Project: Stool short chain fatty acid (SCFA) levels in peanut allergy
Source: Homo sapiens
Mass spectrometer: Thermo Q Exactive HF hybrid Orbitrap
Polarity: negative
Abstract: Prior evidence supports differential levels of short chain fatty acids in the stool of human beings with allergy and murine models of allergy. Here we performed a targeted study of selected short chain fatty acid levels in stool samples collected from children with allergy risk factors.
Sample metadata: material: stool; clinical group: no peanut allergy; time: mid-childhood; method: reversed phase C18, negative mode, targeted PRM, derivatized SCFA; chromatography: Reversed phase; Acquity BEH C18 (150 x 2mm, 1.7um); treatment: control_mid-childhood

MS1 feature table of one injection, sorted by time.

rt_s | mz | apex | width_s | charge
542 | 205.936 | 3.9e4 | 6 | -
542 | 192.928 | 1.5e5 | 58 | -
543 | 197.963 | 5.5e4 | 25 | -
545 | 449.056 | 4.3e4 | 3 | 1
545 | 401.122 | 4.5e4 | 3 | 1
547 | 442.149 | 4.3e4 | 3 | 1
547 | 245.161 | 5.6e5 | 3 | 1
547 | 308.157 | 4.5e4 | 3 | 1
547 | 281.138 | 3.1e4 | 3 | -
548 | 171.980 | 1.1e5 | 3 | 1
548 | 244.154 | 7.1e4 | 3 | -
548 | 205.936 | 3.8e4 | 4 | -
550 | 415.138 | 3.2e4 | 3 | 1
551 | 183.004 | 1.2e5 | 3 | 1
551 | 299.100 | 4.7e4 | 3 | 1
551 | 236.104 | 8.3e5 | 3 | 1
551 | 194.924 | 6.0e4 | 6 | -
551 | 272.081 | 4.9e4 | 3 | 1
551 | 205.936 | 3.9e4 | 2 | -
551 | 163.897 | 3.6e4 | 59 | -
554 | 231.932 | 1.1e5 | 4 | -
554 | 246.232 | 6.2e4 | 5 | -
554 | 307.051 | 4.4e4 | 3 | -
554 | 327.085 | 5.0e4 | 5 | -
554 | 345.057 | 3.3e4 | 5 | -
555 | 281.138 | 6.2e6 | 5 | 1
555 | 308.157 | 1.6e6 | 5 | 1
555 | 458.071 | 3.0e5 | 5 | 1
555 | 390.084 | 3.0e5 | 4 | 1
555 | 282.135 | 5.8e4 | 4 | -
555 | 343.128 | 4.8e4 | 5 | -
555 | 333.177 | 4.7e4 | 3 | -
555 | 325.087 | 4.5e4 | 6 | -
555 | 370.026 | 3.7e4 | 5 | -
555 | 391.092 | 3.2e4 | 3 | -
555 | 245.160 | 9.5e7 | 4 | 1
555 | 291.166 | 1.5e6 | 4 | 1
555 | 491.329 | 1.4e6 | 3 | 1
555 | 246.158 | 9.1e5 | 4 | 1
555 | 313.148 | 6.1e5 | 5 | 1
